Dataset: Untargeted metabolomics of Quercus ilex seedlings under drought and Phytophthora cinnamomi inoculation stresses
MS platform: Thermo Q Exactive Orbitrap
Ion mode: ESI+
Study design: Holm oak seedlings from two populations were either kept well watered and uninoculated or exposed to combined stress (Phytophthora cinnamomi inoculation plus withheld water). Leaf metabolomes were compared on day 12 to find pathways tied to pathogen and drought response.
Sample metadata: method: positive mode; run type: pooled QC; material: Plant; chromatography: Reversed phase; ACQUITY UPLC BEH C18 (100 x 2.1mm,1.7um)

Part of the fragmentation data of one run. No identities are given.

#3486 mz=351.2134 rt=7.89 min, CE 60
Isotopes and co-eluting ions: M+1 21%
mass_to_charge = [56.9650,67.0542,88.9427,92.0740,105.0699,123.9236,130.1416,351.2138];
I = [2,2,2,3,3,3,3,100];

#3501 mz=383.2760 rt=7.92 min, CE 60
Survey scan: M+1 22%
mass_to_charge = [81.0696,296.9003,307.3337,311.2609,353.2655,383.2764];
I = [1,1,1,1,2,100];

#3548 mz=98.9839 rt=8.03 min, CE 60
mass_to_charge = [62.9629,80.9734,98.9841];
I = [1,2,100];

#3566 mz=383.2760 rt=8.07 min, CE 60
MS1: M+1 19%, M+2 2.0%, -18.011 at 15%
mass_to_charge = [74.0171,79.0542,91.0541,95.0856,97.0913,105.0692,353.2662,369.1768,383.2765];
I = [1,1,1,1,1,1,1,1,100];

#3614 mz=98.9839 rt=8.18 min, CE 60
mass_to_charge = [62.9629,80.9734,98.9841];
I = [1,2,100];

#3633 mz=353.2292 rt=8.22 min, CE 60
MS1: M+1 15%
mass_to_charge = [56.9649,79.0544,91.0545,107.0859,175.1109,176.8507,353.2289];
I = [9,8,19,11,13,9,100];

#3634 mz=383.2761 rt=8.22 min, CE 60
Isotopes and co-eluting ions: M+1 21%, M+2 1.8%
mass_to_charge = [67.0540,95.8185,353.2663,383.2765];
I = [1,2,1,100];

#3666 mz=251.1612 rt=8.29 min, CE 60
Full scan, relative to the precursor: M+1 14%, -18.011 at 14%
mass_to_charge = [56.9649,59.0492,81.0697,84.9597,91.0543,98.9841,133.9416,172.9524,190.9244,251.1624];
I = [22,47,20,24,25,23,24,28,25,100];

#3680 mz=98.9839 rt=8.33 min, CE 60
mass_to_charge = [62.9630,80.9734,98.9841];
I = [1,2,100];

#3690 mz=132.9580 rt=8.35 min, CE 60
mass_to_charge = [56.9423,59.9302,68.9820,86.9926,91.0239,101.0082,105.0032,118.9672,119.0188,123.0137];
I = [7,8,39,100,6,6,98,6,32,12];

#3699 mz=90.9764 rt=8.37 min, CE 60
mass_to_charge = [50.0557,52.9085,59.0491,65.0386];
I = [35,48,51,100];

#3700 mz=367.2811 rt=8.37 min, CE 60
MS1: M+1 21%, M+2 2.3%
mass_to_charge = [91.8197,367.2816];
I = [2,100];

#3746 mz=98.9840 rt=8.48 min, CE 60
mass_to_charge = [62.9629,80.9734,98.9841];
I = [1,2,100];

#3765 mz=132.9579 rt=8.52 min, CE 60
mass_to_charge = [56.9423,59.9303,68.9820,86.9926,91.0238,101.0082,105.0032,118.9672,119.0188,123.0137];
I = [7,8,40,100,6,7,96,6,37,12];

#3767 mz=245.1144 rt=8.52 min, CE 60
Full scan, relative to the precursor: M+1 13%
mass_to_charge = [70.0652,83.0857,120.0810,171.0135,201.0252,245.1141];
I = [34,9,25,14,16,100];

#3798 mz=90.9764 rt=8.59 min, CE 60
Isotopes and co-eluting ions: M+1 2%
mass_to_charge = [51.9372,59.0492,65.0386];
I = [51,93,100];

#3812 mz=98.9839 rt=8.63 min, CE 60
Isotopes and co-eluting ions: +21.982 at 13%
mass_to_charge = [62.9629,80.9735,98.9841];
I = [1,2,100];

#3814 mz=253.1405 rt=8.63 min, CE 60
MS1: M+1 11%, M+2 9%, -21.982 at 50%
mass_to_charge = [56.9648,57.0701,84.9596,97.0281,98.9837,197.1172,253.1401];
I = [35,46,49,40,40,100,97];

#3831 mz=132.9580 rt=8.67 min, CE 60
mass_to_charge = [56.9423,59.9302,68.9820,86.9926,91.0239,101.0083,105.0032,118.9673,119.0188,123.0137];
I = [6,8,43,100,7,7,99,5,37,12];

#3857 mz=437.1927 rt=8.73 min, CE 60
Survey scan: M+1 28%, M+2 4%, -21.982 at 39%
mass_to_charge = [303.1200,437.1932];
I = [2,100];

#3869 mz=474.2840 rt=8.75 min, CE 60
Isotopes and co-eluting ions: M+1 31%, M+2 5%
mass_to_charge = [60.0808];
I = [100];

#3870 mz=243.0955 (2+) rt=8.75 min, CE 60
mass_to_charge = [56.9649,91.0541,98.9753,107.0854,110.9752,114.0331,123.0384,128.9858,135.0803,169.0514];
I = [100,40,37,85,21,21,19,20,78,42];

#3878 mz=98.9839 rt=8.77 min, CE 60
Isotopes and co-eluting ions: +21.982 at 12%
mass_to_charge = [62.9629,80.9734,98.9841];
I = [1,2,100];

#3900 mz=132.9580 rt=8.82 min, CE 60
mass_to_charge = [56.9423,59.9303,68.9821,86.9926,91.0239,101.0082,105.0032,118.9672,119.0188,123.0136];
I = [6,8,44,100,7,9,96,5,36,12];

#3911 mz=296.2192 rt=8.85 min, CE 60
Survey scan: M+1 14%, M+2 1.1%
mass_to_charge = [56.9649,84.9597,93.0699,98.9751,102.8643,125.0236,254.1706,264.1933,296.2195];
I = [1,2,1,1,1,1,1,2,100];

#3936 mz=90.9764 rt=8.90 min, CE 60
mass_to_charge = [59.0492,61.9029,62.9818,65.0386];
I = [88,44,68,100];

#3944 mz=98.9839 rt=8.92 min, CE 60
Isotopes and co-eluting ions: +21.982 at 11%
mass_to_charge = [62.9630,80.9734,98.9841];
I = [1,2,100];

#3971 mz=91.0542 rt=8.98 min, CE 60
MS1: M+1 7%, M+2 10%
mass_to_charge = [62.0399,65.0387,91.0542];
I = [7,26,100];

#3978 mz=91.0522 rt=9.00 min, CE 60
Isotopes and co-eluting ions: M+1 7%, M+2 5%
mass_to_charge = [51.0636,56.0053,65.0386,88.9708,91.0541];
I = [7,9,31,10,100];

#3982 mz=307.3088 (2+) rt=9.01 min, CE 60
mass_to_charge = [58.0652,59.0685,91.0541,92.0574,93.0608,213.2400,214.2440,215.2475,233.1070,307.3098];
I = [29,16,59,100,44,6,13,6,6,100];

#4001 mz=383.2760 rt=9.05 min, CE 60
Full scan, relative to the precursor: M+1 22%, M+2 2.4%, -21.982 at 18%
mass_to_charge = [67.0541,95.8184,207.0302,353.5264,383.2766];
I = [1,1,1,1,100];

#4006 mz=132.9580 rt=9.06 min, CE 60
mass_to_charge = [56.9423,59.9303,68.9820,86.9926,91.0239,101.0083,105.0032,119.0188,123.0138];
I = [7,6,47,100,6,7,83,33,10];

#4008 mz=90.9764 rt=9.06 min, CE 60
mass_to_charge = [58.9605,59.0493,62.9817,65.0385];
I = [47,100,74,66];

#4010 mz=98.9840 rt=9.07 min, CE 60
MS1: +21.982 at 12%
mass_to_charge = [62.9629,80.9735,98.9841];
I = [1,2,100];

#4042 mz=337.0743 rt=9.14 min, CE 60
mass_to_charge = [84.9595,114.9379,117.1302,129.1597,337.0749];
I = [28,12,14,12,100];

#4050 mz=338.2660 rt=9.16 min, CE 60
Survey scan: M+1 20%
mass_to_charge = [60.0809,61.0446,91.0541,328.0595,328.3411,338.2665];
I = [2,2,6,2,2,100];

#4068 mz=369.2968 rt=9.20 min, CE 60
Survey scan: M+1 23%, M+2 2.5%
mass_to_charge = [80.8423,91.4493,192.5014,216.2675,327.6656,369.2973];
I = [1,1,1,1,1,100];

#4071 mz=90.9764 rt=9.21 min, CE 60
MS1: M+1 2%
mass_to_charge = [58.9606,58.9752,59.0493,62.9818,65.0385,73.0196];
I = [55,31,100,63,92,41];

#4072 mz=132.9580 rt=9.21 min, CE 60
mass_to_charge = [56.9423,59.9302,68.9820,86.9926,91.0239,101.0083,105.0032,118.9675,119.0188,123.0136];
I = [6,5,46,100,6,7,79,4,32,9];

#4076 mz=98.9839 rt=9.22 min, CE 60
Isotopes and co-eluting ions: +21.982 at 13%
mass_to_charge = [62.9630,80.9735,98.9841];
I = [1,2,100];

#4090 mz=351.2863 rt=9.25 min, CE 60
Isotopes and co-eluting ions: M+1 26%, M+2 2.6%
mass_to_charge = [56.9648,77.0417,79.0542,81.0694,91.0543,105.0726,153.8993,171.1191,186.1197,351.2867];
I = [1,2,2,2,3,3,1,2,1,100];

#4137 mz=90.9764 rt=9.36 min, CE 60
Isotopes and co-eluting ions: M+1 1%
mass_to_charge = [58.9606,59.0495,65.0388];
I = [71,100,98];

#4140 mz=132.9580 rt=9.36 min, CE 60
mass_to_charge = [56.9423,59.9302,68.9820,86.9926,91.0239,101.0082,105.0032,118.9673,119.0188,123.0135];
I = [5,5,44,100,6,6,77,5,30,7];

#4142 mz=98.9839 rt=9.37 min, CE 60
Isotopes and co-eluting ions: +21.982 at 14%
mass_to_charge = [62.9629,80.9734,98.9841];
I = [1,2,100];

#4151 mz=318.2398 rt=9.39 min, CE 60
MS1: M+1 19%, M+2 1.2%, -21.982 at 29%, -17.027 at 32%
mass_to_charge = [50.9351,102.8674,131.0455,200.1640,318.2403];
I = [2,2,3,2,100];

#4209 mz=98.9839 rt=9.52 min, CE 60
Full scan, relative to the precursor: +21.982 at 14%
mass_to_charge = [62.9631,80.9734,98.9841];
I = [1,2,100];

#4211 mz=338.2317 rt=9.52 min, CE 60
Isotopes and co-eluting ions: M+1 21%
mass_to_charge = [60.0808];
I = [100];

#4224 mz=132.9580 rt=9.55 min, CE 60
mass_to_charge = [56.9423,59.9303,68.9821,86.9927,91.0240,101.0083,105.0032,119.0189,123.0138];
I = [5,5,48,100,5,7,84,34,9];

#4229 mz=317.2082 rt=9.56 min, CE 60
mass_to_charge = [56.9651,84.9597,113.9025,210.8999,297.8325,317.2098];
I = [27,31,30,37,30,100];

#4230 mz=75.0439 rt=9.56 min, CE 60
mass_to_charge = [75.0440,75.0997];
I = [100,24];

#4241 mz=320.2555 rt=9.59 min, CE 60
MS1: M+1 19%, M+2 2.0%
mass_to_charge = [50.0241,80.0633,84.9593,296.0152,320.2559];
I = [1,2,1,1,100];

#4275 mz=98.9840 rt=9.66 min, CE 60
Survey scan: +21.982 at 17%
mass_to_charge = [62.9630,80.9734,98.9841];
I = [1,2,100];

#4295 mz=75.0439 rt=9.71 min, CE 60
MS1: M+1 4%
mass_to_charge = [75.0440,75.0997];
I = [100,26];

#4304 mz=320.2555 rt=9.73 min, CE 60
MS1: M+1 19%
mass_to_charge = [80.0632,84.9592,100.9593,320.2559];
I = [1,1,1,100];

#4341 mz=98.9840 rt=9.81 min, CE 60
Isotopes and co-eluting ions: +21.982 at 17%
mass_to_charge = [62.9629,80.9735,98.9841];
I = [1,2,100];

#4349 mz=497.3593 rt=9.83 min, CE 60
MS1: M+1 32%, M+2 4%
mass_to_charge = [55.2594,55.2625,91.4490,124.3389,195.0973,446.3295,497.3600];
I = [3,3,1,2,1,1,100];

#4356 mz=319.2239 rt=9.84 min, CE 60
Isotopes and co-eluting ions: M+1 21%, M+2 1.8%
mass_to_charge = [50.0176,64.0850,185.9742,208.9881,319.2229];
I = [33,30,43,40,100];

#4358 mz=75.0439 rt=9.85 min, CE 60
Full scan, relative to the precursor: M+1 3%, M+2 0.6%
mass_to_charge = [75.0440,75.0997];
I = [100,22];

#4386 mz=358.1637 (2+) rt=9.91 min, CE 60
mass_to_charge = [56.9648,67.0541,98.9752,131.0014,147.0307,149.0120,156.0359,228.0569,277.1376,358.1638];
I = [100,38,89,67,52,90,60,47,67,41];

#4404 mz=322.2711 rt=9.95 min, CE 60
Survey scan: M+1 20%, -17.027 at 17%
mass_to_charge = [55.0544,66.9481,129.1002,233.1695,322.2715];
I = [3,4,4,4,100];

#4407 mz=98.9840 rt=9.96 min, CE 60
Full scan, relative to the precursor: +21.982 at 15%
mass_to_charge = [62.9631,80.9734,98.9841];
I = [1,2,100];

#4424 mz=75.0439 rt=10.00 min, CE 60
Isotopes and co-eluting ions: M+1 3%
mass_to_charge = [75.0440,75.0997];
I = [100,21];

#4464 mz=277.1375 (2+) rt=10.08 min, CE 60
mass_to_charge = [56.9649,67.0541,79.0541,81.0698,97.0283,98.9752,131.0014,147.0306,149.0120,156.0359];
I = [81,37,28,23,24,39,60,53,86,100];

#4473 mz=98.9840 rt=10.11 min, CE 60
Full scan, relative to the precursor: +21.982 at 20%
mass_to_charge = [62.9630,80.9735,98.9841];
I = [1,2,100];

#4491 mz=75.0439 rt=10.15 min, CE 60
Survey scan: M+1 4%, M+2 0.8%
mass_to_charge = [75.0440,75.0997];
I = [100,18];

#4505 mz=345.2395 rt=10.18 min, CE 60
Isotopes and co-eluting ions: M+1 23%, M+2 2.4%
mass_to_charge = [56.9650,107.0865,140.8270,345.2399];
I = [8,5,6,100];

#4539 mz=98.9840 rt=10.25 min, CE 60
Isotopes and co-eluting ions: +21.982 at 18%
mass_to_charge = [62.9630,80.9735,98.9841];
I = [1,2,100];

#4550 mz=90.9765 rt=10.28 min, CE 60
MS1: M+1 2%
mass_to_charge = [57.9096,59.0492,62.9818,65.0386];
I = [12,100,50,34];

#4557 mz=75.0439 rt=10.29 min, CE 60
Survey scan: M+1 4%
mass_to_charge = [75.0440,75.0997];
I = [100,17];

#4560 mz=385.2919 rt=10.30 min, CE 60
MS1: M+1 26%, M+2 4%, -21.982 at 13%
mass_to_charge = [96.3223,385.2923];
I = [2,100];

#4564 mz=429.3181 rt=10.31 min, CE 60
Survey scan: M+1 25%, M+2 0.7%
mass_to_charge = [107.3288,261.1303,429.3184];
I = [2,1,100];

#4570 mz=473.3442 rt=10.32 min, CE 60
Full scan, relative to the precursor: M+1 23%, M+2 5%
mass_to_charge = [57.0700,90.9766,121.1017,389.1722,473.3447];
I = [1,3,1,1,100];

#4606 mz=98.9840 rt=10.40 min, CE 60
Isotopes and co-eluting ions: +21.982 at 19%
mass_to_charge = [62.9629,80.9735,98.9841];
I = [1,2,100];

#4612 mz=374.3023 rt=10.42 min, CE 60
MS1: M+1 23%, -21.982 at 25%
mass_to_charge = [59.0357,60.0806,90.9768,91.0540,149.0218,285.3533,374.3027];
I = [1,3,3,2,1,2,100];

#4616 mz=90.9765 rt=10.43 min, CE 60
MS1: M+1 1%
mass_to_charge = [59.0492,59.8879,62.9818,65.0386];
I = [100,13,37,37];

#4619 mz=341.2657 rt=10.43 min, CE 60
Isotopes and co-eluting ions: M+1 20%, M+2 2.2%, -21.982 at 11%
mass_to_charge = [67.0539,90.9767,109.0765,341.2661];
I = [1,1,1,100];

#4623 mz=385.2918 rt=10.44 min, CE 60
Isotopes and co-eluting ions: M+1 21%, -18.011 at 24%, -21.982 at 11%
mass_to_charge = [59.9631,148.1763,297.9255,385.2924];
I = [1,1,1,100];

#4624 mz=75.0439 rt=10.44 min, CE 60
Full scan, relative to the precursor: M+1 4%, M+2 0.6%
mass_to_charge = [75.0440,75.0997];
I = [100,16];

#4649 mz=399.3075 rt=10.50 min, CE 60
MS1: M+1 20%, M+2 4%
mass_to_charge = [99.8263,399.3080];
I = [2,100];

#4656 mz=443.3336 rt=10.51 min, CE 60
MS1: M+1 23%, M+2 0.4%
mass_to_charge = [261.1314,443.3341];
I = [1,100];

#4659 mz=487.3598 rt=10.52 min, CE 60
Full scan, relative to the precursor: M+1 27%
mass_to_charge = [54.1484,54.1514,121.8389,487.3604];
I = [3,3,2,100];

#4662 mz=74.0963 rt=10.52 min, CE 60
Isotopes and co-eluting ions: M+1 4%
mass_to_charge = [56.0577,74.0963];
I = [1,100];

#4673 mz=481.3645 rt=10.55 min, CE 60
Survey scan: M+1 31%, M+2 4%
mass_to_charge = [89.0596,133.0858,421.2914,481.3654];
I = [1,1,3,100];

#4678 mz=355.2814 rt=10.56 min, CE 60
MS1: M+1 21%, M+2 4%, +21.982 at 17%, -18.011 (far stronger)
mass_to_charge = [95.0858,104.0043,158.1929,355.2817];
I = [1,1,1,100];

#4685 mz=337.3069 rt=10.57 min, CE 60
mass_to_charge = [62.8880,69.0263,156.9286,164.0231,337.3071];
I = [38,39,53,55,100];

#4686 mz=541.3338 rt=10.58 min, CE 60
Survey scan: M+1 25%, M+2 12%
mass_to_charge = [99.8518,246.2688,541.3345];
I = [1,1,100];

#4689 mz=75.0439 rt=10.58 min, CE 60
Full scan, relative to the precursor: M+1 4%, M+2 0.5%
mass_to_charge = [75.0440,75.0997];
I = [100,16];

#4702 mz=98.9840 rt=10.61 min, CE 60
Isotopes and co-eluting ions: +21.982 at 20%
mass_to_charge = [62.9631,80.9735,98.9841];
I = [1,2,100];

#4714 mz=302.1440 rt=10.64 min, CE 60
mass_to_charge = [84.9597,192.0630,302.1433];
I = [52,12,100];

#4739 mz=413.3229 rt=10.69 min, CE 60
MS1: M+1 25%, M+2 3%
mass_to_charge = [103.3302,217.1044,413.3235];
I = [2,1,100];

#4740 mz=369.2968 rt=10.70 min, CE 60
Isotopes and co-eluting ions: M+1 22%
mass_to_charge = [164.9303,186.9119,301.1424,369.2974];
I = [1,1,1,100];

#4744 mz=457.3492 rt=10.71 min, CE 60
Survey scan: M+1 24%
mass_to_charge = [81.0697,93.0697,95.0856,107.0850,109.1009,119.0857,121.1009,135.1169,457.3497];
I = [1,1,1,1,1,1,1,1,100];

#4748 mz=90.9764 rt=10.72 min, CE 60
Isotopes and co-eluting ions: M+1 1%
mass_to_charge = [52.9056,59.0493,62.9817,65.0385];
I = [15,100,65,73];

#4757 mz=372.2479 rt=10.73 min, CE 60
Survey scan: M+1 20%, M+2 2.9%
mass_to_charge = [90.9766,304.2607];
I = [100,9];

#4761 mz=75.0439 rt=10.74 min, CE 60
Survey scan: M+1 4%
mass_to_charge = [75.0440,75.0997];
I = [100,17];

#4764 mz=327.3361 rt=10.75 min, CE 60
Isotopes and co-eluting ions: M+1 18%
mass_to_charge = [56.9650,57.0701,62.0546,74.9904,81.0700,84.9591,99.9757,137.0040,253.1590];
I = [100,54,53,56,94,70,56,65,71];

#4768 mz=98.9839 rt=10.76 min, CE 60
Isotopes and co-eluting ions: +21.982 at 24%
mass_to_charge = [62.9630,80.9734,98.9841];
I = [1,2,100];

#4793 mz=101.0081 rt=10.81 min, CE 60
mass_to_charge = [59.0492,69.0698];
I = [100,21];

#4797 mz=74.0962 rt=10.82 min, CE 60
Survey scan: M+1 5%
mass_to_charge = [56.0577,74.0963];
I = [1,100];

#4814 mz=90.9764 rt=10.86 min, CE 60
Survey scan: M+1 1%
mass_to_charge = [58.9605,59.0494,62.9818,65.0386,90.9764];
I = [29,100,90,57,43];

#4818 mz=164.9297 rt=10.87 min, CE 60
mass_to_charge = [56.9423,68.9820,72.9370,86.9926,90.9475,101.0082,104.9632,105.0032,119.0188,137.0294];
I = [35,47,13,100,12,13,26,78,80,21];

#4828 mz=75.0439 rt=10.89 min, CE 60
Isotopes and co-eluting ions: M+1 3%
mass_to_charge = [75.0440,75.0997];
I = [100,18];

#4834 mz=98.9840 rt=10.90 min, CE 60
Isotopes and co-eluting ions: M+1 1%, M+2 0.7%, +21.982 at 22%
mass_to_charge = [62.9631,80.9735,98.9841];
I = [1,2,100];

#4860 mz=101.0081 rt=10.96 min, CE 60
mass_to_charge = [59.0492,69.0698];
I = [100,19];

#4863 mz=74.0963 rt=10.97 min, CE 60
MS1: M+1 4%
mass_to_charge = [56.0577,74.0964];
I = [1,100];

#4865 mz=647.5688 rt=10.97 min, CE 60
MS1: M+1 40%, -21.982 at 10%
mass_to_charge = [71.9482,71.9528,72.0597,161.8904,647.5693];
I = [3,3,1,2,100];

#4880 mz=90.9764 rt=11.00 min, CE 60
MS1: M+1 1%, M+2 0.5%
mass_to_charge = [53.9213,55.0835,59.0493,62.9818,65.0387];
I = [29,30,100,94,65];

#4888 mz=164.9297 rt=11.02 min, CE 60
mass_to_charge = [56.9423,68.9820,72.9370,86.9926,90.9475,101.0082,104.9632,105.0032,119.0188,137.0293];
I = [34,50,13,100,11,15,26,74,84,21];

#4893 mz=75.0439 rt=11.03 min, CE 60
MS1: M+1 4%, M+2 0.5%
mass_to_charge = [75.0440,75.0997];
I = [100,21];

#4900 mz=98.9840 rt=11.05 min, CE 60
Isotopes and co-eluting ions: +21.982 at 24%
mass_to_charge = [62.9631,80.9735,98.9841];
I = [1,2,100];

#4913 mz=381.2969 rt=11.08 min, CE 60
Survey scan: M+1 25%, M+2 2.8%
mass_to_charge = [62.3713,66.4229,67.3927,72.2664,76.3951,88.1824,91.4500,283.2108,300.5529,381.2971];
I = [5,6,6,5,5,6,9,8,7,100];

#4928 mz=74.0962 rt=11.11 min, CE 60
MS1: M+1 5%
mass_to_charge = [56.0576,74.0963];
I = [1,100];

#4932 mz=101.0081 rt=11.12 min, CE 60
mass_to_charge = [59.0492,69.0698];
I = [100,22];

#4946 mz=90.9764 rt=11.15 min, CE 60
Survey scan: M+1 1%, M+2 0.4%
mass_to_charge = [59.0493,62.9818];
I = [54,100];

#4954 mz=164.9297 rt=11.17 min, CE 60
mass_to_charge = [56.9423,68.9820,72.9370,86.9926,90.9475,101.0082,104.9632,105.0032,119.0188,137.0294];
I = [27,51,10,100,8,15,20,71,80,19];

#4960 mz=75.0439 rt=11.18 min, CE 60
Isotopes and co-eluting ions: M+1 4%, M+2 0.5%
mass_to_charge = [74.9881,75.0440,75.0997];
I = [1,100,21];

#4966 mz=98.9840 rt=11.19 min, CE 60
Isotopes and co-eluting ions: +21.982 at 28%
mass_to_charge = [62.9629,80.9735,98.9841];
I = [1,2,100];

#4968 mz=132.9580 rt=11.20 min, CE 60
mass_to_charge = [68.9821,86.9926,91.0239,101.0083,105.0032,119.0189,123.0137];
I = [57,100,5,9,60,33,6];
